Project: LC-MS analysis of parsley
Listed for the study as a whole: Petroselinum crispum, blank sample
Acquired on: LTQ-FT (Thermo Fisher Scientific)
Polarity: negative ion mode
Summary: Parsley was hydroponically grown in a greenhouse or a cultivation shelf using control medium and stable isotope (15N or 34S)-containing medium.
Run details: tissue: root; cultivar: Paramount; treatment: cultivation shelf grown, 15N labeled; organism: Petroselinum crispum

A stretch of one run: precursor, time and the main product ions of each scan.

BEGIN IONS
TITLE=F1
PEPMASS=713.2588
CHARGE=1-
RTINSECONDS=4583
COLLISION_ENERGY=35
699.3019 12
539.4296 17
538.3569 100
537.3813 30
520.3193 26
507.3474 14
506.3010 86
505.2739 33
370.2240 14
369.1560 15
END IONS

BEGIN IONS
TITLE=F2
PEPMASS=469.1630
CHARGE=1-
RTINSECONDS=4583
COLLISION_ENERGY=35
329.3156 4
289.3023 2
177.0538 3
175.9799 13
174.9698 100
END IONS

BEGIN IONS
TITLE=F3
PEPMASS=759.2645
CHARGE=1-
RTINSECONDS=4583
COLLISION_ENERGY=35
741.5757 12
714.7143 39
713.7101 30
659.5588 12
622.3217 20
535.7637 16
519.4749 22
500.4500 18
325.3472 100
293.3008 18
END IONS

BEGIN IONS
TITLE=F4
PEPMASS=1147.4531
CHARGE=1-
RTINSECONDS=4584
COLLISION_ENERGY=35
1017.8022 43
1009.1243 38
965.2664 25
953.4911 26
939.5852 53
936.9230 100
815.5298 21
547.4171 48
487.4835 20
381.1436 34
END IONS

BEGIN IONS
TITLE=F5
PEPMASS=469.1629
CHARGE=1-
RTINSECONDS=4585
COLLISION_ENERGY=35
329.2624 3
289.3111 3
174.9843 100
END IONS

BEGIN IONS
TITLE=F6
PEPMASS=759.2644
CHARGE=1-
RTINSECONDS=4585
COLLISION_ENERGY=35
742.1970 12
741.5953 14
727.5510 6
717.3425 10
686.6085 15
671.2619 11
632.7627 24
597.4718 28
572.9945 8
325.3245 100
END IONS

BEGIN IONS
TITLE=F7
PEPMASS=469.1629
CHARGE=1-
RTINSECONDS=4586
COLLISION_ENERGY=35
433.9405 3
177.0043 4
175.9580 17
174.9853 100
END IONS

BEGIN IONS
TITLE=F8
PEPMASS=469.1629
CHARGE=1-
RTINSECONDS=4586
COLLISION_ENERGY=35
373.0716 4
329.3600 4
175.9508 7
174.9348 100
END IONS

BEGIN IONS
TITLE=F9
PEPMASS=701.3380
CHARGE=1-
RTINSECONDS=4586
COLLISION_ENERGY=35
683.3511 17
669.2377 7
571.2570 12
425.4088 50
315.3610 7
309.0355 43
275.0817 100
271.1614 18
257.0743 78
213.0830 10
END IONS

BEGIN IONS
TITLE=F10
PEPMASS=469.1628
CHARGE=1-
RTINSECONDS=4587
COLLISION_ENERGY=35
373.0877 3
329.2991 4
289.1322 4
174.9254 100
END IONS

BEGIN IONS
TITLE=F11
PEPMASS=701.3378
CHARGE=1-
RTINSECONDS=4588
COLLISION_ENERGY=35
682.9387 27
681.7322 12
571.4160 18
556.5671 12
425.3599 76
309.1688 52
275.1624 100
271.1101 19
257.0735 52
213.0384 13
END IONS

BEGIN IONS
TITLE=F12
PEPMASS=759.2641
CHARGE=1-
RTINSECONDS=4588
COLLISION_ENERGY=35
749.7249 29
745.7289 19
738.3533 49
715.1282 24
713.7148 17
690.3975 15
686.4902 40
509.4743 16
326.3774 39
325.3580 100
END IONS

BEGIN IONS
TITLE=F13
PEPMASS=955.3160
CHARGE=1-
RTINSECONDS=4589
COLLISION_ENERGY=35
835.2818 68
817.2595 20
816.3004 15
803.3852 100
773.2527 34
683.1482 28
679.2909 8
545.2198 9
491.3204 35
463.2531 32
END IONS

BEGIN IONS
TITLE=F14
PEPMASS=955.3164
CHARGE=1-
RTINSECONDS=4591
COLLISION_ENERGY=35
835.3325 40
817.2750 16
816.2516 26
803.2831 100
773.3621 16
683.2620 22
679.4414 6
653.1630 7
491.2622 34
463.1242 32
END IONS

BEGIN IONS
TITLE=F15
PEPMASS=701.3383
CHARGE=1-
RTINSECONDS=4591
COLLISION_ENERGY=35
683.3832 42
571.4677 14
457.4169 10
443.0261 9
425.3759 84
359.3383 10
309.1823 33
275.0148 100
271.2652 10
257.0063 84
END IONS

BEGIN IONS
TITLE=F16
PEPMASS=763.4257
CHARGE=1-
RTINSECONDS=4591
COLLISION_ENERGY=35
701.5935 17
634.0358 10
613.5146 16
595.4885 10
569.5490 24
551.5078 54
549.6159 25
537.5434 21
483.4806 100
455.4376 49
END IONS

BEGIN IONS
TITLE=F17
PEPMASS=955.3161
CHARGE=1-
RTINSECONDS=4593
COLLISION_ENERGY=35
835.2095 38
817.3179 13
816.3470 11
815.4533 5
803.3176 100
773.2769 17
683.2421 20
653.1840 5
491.2756 25
463.1140 26
END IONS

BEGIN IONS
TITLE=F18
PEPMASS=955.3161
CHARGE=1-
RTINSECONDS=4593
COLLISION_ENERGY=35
836.3274 67
835.2534 20
804.3946 100
803.5572 65
774.3320 25
683.2191 10
492.2880 11
491.1823 25
464.2875 19
463.1833 20
END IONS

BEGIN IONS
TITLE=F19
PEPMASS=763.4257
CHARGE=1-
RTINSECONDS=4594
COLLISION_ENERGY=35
701.5186 15
625.3721 5
613.4760 20
595.3849 12
569.5768 16
551.5070 32
549.4180 24
537.5278 20
483.4143 100
455.3776 42
END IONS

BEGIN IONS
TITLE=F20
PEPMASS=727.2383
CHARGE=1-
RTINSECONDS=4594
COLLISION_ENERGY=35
709.0004 50
683.1785 31
680.0970 34
551.3373 100
519.3097 22
501.1710 65
395.2660 37
371.1609 31
368.1526 24
367.3661 23
END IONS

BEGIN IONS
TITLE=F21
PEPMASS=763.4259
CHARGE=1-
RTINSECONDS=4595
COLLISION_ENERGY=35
701.6655 10
613.6357 15
595.3735 11
569.4280 14
551.5761 28
549.5242 21
537.5809 12
523.3957 5
483.5453 100
455.5449 41
END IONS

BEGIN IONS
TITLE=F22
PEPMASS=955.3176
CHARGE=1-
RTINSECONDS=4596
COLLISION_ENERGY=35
836.3239 59
835.3019 12
804.3586 100
803.3766 37
774.2620 20
684.2396 15
492.2380 16
491.1776 18
464.2579 8
463.2156 16
END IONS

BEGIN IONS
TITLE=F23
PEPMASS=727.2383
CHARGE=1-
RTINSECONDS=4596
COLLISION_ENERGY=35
709.5575 19
708.7649 28
683.4912 27
682.4687 42
680.3799 20
589.9626 21
551.2764 76
501.2553 100
367.2105 24
311.2658 41
END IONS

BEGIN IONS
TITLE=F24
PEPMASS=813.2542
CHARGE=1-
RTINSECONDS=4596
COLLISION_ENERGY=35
769.4434 4
767.3537 7
675.3603 100
END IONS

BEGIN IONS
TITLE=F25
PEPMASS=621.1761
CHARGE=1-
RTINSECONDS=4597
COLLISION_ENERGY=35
501.1384 100
475.1797 4
457.3021 25
END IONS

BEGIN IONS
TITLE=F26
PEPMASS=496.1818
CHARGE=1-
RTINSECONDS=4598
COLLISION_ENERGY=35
477.4281 18
467.3191 6
460.3204 7
452.2841 12
450.2759 8
449.4811 7
405.3197 10
373.1812 6
329.3605 8
175.0231 100
END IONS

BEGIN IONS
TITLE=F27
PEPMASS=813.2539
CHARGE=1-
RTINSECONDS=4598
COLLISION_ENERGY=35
769.3135 3
767.5724 3
675.2663 100
END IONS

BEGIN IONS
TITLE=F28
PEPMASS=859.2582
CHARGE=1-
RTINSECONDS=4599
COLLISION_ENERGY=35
845.4566 46
841.1978 59
814.4915 100
812.7389 60
790.4688 55
779.5667 47
771.4816 39
705.5126 38
567.2493 52
309.0155 60
END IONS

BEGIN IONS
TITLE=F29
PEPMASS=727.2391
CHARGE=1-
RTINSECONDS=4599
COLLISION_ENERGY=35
683.4221 17
682.4319 16
551.3362 100
537.4855 17
519.3310 20
501.2339 18
395.2931 14
370.9932 25
368.0963 22
366.8436 15
END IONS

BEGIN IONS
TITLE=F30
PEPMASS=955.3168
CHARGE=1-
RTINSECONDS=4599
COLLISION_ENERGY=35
836.3572 49
835.2712 41
818.2651 29
817.3379 18
804.3726 100
803.2790 91
492.3713 14
491.3583 44
464.3513 17
463.1771 44
END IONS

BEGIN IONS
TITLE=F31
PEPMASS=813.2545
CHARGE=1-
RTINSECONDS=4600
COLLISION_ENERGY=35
769.2913 3
675.2756 100
END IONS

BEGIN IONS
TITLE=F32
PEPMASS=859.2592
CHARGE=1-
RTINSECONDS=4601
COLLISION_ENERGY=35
844.3138 61
841.1913 44
796.4127 27
769.5506 36
762.2406 39
739.2739 61
615.3410 44
463.2872 43
417.3040 55
367.0635 100
END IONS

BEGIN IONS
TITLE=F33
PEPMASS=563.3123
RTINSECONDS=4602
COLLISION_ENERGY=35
503.4117 100
443.2523 2
431.2430 12
311.1012 4
270.1256 4
269.1184 71
174.9777 4
END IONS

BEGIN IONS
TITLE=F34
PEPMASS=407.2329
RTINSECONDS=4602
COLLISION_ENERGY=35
389.2701 100
375.3483 6
363.4370 2
361.3087 6
357.2715 25
343.3136 6
331.2238 3
329.2928 4
313.3483 7
END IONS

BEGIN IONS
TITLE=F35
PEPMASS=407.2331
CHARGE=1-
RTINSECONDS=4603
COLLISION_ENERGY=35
389.2908 100
375.3495 6
361.2822 7
357.2472 27
343.3387 4
331.3335 3
329.2905 2
313.2458 7
END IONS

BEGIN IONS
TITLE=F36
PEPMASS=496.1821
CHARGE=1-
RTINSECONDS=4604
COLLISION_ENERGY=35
477.4376 16
459.9799 19
451.8363 19
449.8823 13
416.2103 11
415.0632 17
398.7069 12
298.0532 21
289.1147 15
174.9617 100
END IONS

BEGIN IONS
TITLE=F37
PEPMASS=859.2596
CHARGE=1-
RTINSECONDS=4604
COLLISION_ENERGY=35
842.9583 51
812.5320 75
799.2391 61
775.4028 55
743.2642 82
681.1567 72
672.3131 57
668.5190 70
601.6299 47
309.0423 100
END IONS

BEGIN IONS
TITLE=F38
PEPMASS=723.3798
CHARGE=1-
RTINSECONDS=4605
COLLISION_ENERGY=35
684.8065 8
677.1086 100
666.9897 6
646.5807 6
620.5446 8
593.3809 5
486.5912 5
466.6566 8
391.0649 5
367.1545 9
END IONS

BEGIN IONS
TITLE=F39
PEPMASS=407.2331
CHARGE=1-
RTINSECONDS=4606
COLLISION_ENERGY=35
389.2776 100
375.2958 8
361.3197 6
360.3952 2
357.2422 31
347.3216 3
343.2217 3
331.2700 3
329.2180 5
313.3440 10
END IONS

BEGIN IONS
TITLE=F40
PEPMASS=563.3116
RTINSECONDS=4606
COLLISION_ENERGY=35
545.3187 2
503.2959 100
431.1507 11
269.1068 39
END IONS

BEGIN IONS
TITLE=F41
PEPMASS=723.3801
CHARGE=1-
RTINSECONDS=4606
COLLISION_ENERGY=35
697.7218 7
679.4931 6
677.4343 100
676.8312 18
671.8058 6
660.9327 8
543.5916 5
397.3474 6
392.3328 8
255.2052 11
END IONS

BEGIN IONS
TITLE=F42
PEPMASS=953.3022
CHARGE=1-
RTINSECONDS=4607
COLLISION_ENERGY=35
817.3501 5
815.2711 100
679.2346 3
503.1954 3
END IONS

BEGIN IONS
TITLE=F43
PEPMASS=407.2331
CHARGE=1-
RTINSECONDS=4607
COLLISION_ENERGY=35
390.3011 100
389.2772 57
376.2924 7
362.2568 3
361.3078 2
358.2666 31
357.3017 10
330.3334 5
314.3181 6
313.2431 3
END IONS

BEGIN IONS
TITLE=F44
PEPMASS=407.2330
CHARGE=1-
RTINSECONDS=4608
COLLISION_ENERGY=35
390.2829 72
389.3103 100
376.4050 5
375.3311 8
361.2470 3
358.2961 22
357.2666 29
331.3593 4
314.2977 7
313.2058 11
END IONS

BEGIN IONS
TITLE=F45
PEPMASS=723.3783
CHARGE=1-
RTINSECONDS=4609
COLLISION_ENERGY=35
705.8388 11
691.5427 6
677.3016 100
642.9615 5
633.7436 5
569.2635 7
561.0984 4
524.5912 4
392.2675 4
330.3726 4
END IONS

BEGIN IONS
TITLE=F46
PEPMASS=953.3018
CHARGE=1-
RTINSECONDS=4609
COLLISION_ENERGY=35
935.1240 2
832.7676 3
817.1857 6
815.3835 100
799.3821 4
502.9384 7
END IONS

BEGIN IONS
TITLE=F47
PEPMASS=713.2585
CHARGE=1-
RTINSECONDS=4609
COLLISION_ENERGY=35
698.5057 8
667.5591 5
666.4495 5
584.3372 4
537.3882 89
523.1790 4
519.2678 21
505.1877 100
369.2366 19
207.1336 4
END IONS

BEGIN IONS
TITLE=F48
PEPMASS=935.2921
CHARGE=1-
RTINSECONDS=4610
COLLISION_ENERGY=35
815.2823 13
801.1981 4
799.3898 2
798.1238 3
797.3362 100
771.4189 15
677.3345 7
651.3344 3
623.3425 3
539.2175 6
END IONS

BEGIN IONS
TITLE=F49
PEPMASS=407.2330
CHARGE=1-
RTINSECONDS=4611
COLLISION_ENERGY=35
390.2869 54
389.3255 100
375.2743 7
361.3166 5
358.3016 16
357.3099 28
331.2659 5
329.2932 4
314.2316 4
313.2519 12
END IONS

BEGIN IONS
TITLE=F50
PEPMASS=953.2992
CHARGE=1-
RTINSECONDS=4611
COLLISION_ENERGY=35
892.8870 2
829.1871 2
817.3698 9
815.3261 100
801.4636 2
799.3486 5
END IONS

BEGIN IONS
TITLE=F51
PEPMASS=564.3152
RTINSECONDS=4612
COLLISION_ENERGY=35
504.3326 100
503.5511 18
468.3625 2
432.2181 3
270.1680 19
269.1539 17
175.0543 3
END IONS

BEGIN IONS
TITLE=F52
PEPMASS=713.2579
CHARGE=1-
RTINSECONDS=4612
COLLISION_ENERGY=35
698.2615 17
695.5291 10
694.5729 7
669.3296 7
666.3792 22
537.3663 100
523.3466 8
519.1854 30
505.3342 90
369.3456 9
END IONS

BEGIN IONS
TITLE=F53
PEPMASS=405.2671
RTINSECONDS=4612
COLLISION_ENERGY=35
387.2693 14
361.3514 8
359.1916 100
341.3668 30
END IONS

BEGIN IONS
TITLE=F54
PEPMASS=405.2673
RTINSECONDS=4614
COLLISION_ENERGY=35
387.3155 14
362.3976 2
361.3268 10
359.3251 100
343.3539 2
341.3278 25
END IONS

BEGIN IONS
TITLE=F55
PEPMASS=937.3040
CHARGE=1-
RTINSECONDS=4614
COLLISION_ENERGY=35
817.2631 69
799.4588 33
798.7444 14
773.2582 51
745.3600 26
679.3691 20
653.1010 12
625.3972 100
624.7763 14
461.4134 18
END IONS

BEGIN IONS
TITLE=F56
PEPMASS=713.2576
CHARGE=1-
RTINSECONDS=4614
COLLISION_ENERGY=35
698.2817 10
667.4213 6
666.3451 22
537.3349 100
523.3603 20
519.4570 34
505.2836 89
459.1718 5
369.3372 9
311.2010 6
END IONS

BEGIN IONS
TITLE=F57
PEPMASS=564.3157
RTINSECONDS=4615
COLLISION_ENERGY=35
528.4428 2
518.5235 4
504.4105 100
503.7919 39
476.2673 3
432.4274 13
278.1507 5
270.1438 24
269.0345 15
222.0705 2
END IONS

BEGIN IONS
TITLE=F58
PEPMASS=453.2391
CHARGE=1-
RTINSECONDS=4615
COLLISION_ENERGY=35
435.1089 5
409.2158 6
407.3391 100
200.9336 2
END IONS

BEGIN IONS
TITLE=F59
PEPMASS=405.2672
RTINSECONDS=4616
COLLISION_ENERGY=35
387.3081 14
361.2621 7
359.2582 100
343.1671 2
341.3297 22
END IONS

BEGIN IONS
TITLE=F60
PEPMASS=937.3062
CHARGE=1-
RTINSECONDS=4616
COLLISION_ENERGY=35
817.3608 43
799.2839 15
798.3425 12
773.3233 53
772.5287 9
745.3878 15
679.2273 15
653.2520 11
625.3388 100
460.9535 11
END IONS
